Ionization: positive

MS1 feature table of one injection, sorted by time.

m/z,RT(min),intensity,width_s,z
157.080,3.14,3.9e1,3,-
130.967,3.15,4.2e1,11,-
186.952,3.15,2.9e1,5,-
145.931,3.16,1.5e1,5,-
113.963,3.18,5.4e1,27,-
141.960,3.18,3.6e1,3,-
186.956,3.19,2.9e1,3,-
229.155,3.20,3.6e1,4,-
146.057,3.20,5.9e1,3,-
263.138,3.20,3.2e1,2,-
209.084,3.20,2.1e1,3,-
249.070,3.24,3.2e1,3,-
743.203,3.24,2.9e1,4,-
166.083,3.26,1.5e1,3,-
186.952,3.30,3.0e1,6,-
494.166,3.31,2.9e1,2,-
374.227,3.31,3.1e1,4,-
436.141,3.32,1.9e1,4,-
169.052,3.32,1.5e1,4,-
114.971,3.33,1.5e1,4,-
111.014,3.34,1.8e1,5,-
158.001,3.34,1.6e1,8,-
265.154,3.35,6.4e1,3,-
186.956,3.36,3.0e1,4,-
727.167,3.36,1.5e1,3,-
222.117,3.36,1.3e1,5,-
263.139,3.37,3.0e1,3,-
128.948,3.37,4.2e1,4,-
227.170,3.37,1.4e1,4,-
114.088,3.39,1.9e1,3,-
143.949,3.43,1.2e1,3,-
128.949,3.47,5.1e1,26,-
158.000,3.47,1.6e1,9,-
279.136,3.49,4.3e1,2,-
141.955,3.50,3.2e1,5,-
186.953,3.54,2.4e1,4,-
114.966,3.54,1.3e1,4,-
334.037,3.55,4.6e1,3,-
127.074,3.56,3.0e1,3,-
262.117,3.58,2.7e1,4,-
727.161,3.58,1.8e1,4,-
436.167,3.59,2.8e1,7,-
377.170,3.59,2.6e1,4,-
1163.293,3.60,5.4e1,5,-
579.120,3.61,7.0e1,3,-
607.596,3.61,6.0e1,4,-
681.069,3.61,4.1e1,3,-
608.609,3.61,3.9e1,3,-
680.057,3.61,3.4e1,3,-
619.099,3.61,2.6e1,3,-
328.200,3.61,2.4e1,2,-
724.063,3.61,2.2e1,3,-
1164.263,3.61,1.6e1,2,-
318.022,3.63,1.8e1,4,-
130.159,3.64,1.4e1,3,-
112.961,3.64,1.3e1,2,-
141.960,3.64,3.1e1,7,-
419.151,3.64,1.4e1,6,-
727.189,3.66,4.1e1,4,1
469.099,3.66,1.4e1,5,-
457.114,3.67,1.9e1,3,-
520.019,3.68,1.1e1,5,-
130.965,3.70,4.8e1,23,-
773.205,3.70,6.9e1,3,-
147.041,3.70,3.8e1,5,-
169.976,3.70,1.3e1,7,-
436.165,3.71,1.7e1,3,-
383.146,3.71,1.2e1,3,-
221.061,3.72,2.5e1,3,-
263.135,3.72,1.9e1,6,-
113.963,3.73,4.9e1,15,-
141.954,3.73,2.8e1,5,-
111.019,3.75,2.7e1,14,-
668.317,3.75,2.3e1,3,-
186.959,3.76,2.8e1,4,-
667.828,3.76,2.3e1,3,-
409.184,3.77,6.6e1,2,1
245.182,3.78,3.2e1,4,-
681.064,3.79,5.3e1,7,-
1794.317,3.80,3.9e1,5,1
461.102,3.80,2.5e1,4,-
1798.386,3.80,1.5e1,5,-
1739.390,3.81,3.1e1,2,-
676.080,3.81,2.1e1,5,-
605.121,3.81,1.7e1,5,-
680.063,3.81,7.1e1,4,-
1219.181,3.81,1.9e1,5,-
724.042,3.81,1.8e1,3,-
924.103,3.81,1.2e1,3,-
338.541,3.82,3.0e1,3,1
634.559,3.82,1.6e1,5,-
610.097,3.82,1.4e1,6,-
158.957,3.83,7.0e1,3,-
637.060,3.83,1.3e1,4,-
145.926,3.84,1.2e1,5,-
725.048,3.84,1.1e1,5,-
388.251,3.85,5.3e1,3,-
406.165,3.85,4.6e1,5,-
158.002,3.85,1.9e1,2,-
177.054,3.85,1.7e1,3,-
339.045,3.85,1.7e1,4,-
924.630,3.86,2.8e1,6,-
186.958,3.86,2.7e1,3,-
318.033,3.86,2.5e1,7,-
338.549,3.86,3.6e1,2,-
207.134,3.87,3.7e1,3,-
1199.231,3.87,3.4e1,5,1
598.132,3.87,1.7e1,3,-
1726.424,3.88,3.0e1,2,-
123.115,3.88,1.5e1,2,-
773.212,3.89,2.4e1,3,-
570.113,3.89,1.4e1,4,-
158.958,3.90,6.9e1,4,-
111.015,3.90,1.7e1,6,-
569.269,3.90,1.3e1,5,-
215.067,3.91,2.5e1,3,-
209.154,3.92,6.2e1,3,-
458.220,3.92,5.2e1,3,-
649.110,3.92,4.8e1,4,-
545.039,3.92,3.2e1,3,-
663.068,3.93,2.0e1,3,-
333.040,3.93,2.0e1,5,-
442.129,3.93,1.4e1,4,-
614.926,3.94,5.8e1,4,-
627.149,3.94,5.2e1,4,-
447.083,3.94,4.1e1,4,-
545.019,3.94,3.3e1,5,-
659.127,3.94,2.1e1,4,-
626.134,3.94,1.9e1,3,-
325.046,3.94,1.6e1,3,-
787.189,3.95,4.2e1,5,-
970.148,3.95,1.1e1,4,-
1001.129,3.96,3.0e1,3,-
1000.113,3.97,4.2e1,5,-
179.070,3.97,1.7e1,4,-
757.199,3.98,6.5e1,4,-
325.141,3.98,2.0e1,3,-
477.000,3.99,1.9e1,3,-
609.150,4.00,1.7e1,2,-
186.954,4.01,2.6e1,6,-
435.973,4.02,7.0e1,4,-
209.150,4.03,6.5e1,3,-
353.050,4.03,4.5e1,6,-
207.132,4.03,1.9e1,4,-
115.960,4.03,1.3e1,7,-
191.139,4.03,3.5e1,3,-
145.934,4.03,1.1e1,3,-
403.246,4.03,1.1e1,3,-
141.958,4.04,3.4e1,11,-
664.057,4.05,5.9e1,4,-
417.228,4.05,1.6e1,3,-
619.067,4.06,5.8e1,3,-
1185.205,4.06,4.6e1,2,-
445.100,4.06,3.4e1,4,-
1167.236,4.06,2.6e1,3,-
310.029,4.07,1.7e1,3,-
499.117,4.07,1.2e1,3,-
727.202,4.08,6.2e1,3,-
588.143,4.08,3.9e1,4,-
1521.276,4.08,4.5e1,3,-
1295.183,4.08,4.4e1,3,-
957.141,4.09,6.7e1,5,-
186.958,4.09,1.8e1,5,-
293.063,4.10,3.0e1,4,-
843.085,4.10,1.2e1,3,-
841.086,4.12,3.2e1,2,-
151.035,4.13,5.3e1,3,-
471.084,4.13,4.3e1,3,-
757.180,4.13,3.5e1,6,-
115.965,4.14,1.4e1,5,-
1035.213,4.14,1.5e1,4,-
1130.301,4.16,5.5e1,3,-
603.106,4.16,4.7e1,3,-
589.132,4.16,2.0e1,6,-
666.081,4.16,1.4e1,5,-
1183.216,4.17,6.3e1,4,-
1185.227,4.17,2.8e1,4,-
900.629,4.17,1.7e1,3,-
664.066,4.18,5.3e1,4,-
445.103,4.18,2.6e1,5,-
551.133,4.19,3.3e1,3,-
338.055,4.19,1.9e1,3,-
111.980,4.19,1.8e1,9,-
130.963,4.22,4.0e1,16,-
619.055,4.22,1.5e1,2,-
757.211,4.23,4.6e1,3,-
128.950,4.23,3.9e1,10,-
141.958,4.23,3.1e1,8,-
617.155,4.24,4.3e1,4,-
177.055,4.24,2.3e1,4,-
186.951,4.25,2.6e1,4,-
656.181,4.25,2.3e1,3,-
330.229,4.25,1.6e1,2,-
452.228,4.25,1.2e1,5,-
619.117,4.28,2.8e1,5,-
597.563,4.29,6.1e1,5,-
618.139,4.29,5.1e1,5,-
529.034,4.29,4.4e1,3,-
1213.275,4.29,3.2e1,3,-
1246.236,4.29,2.3e1,3,-
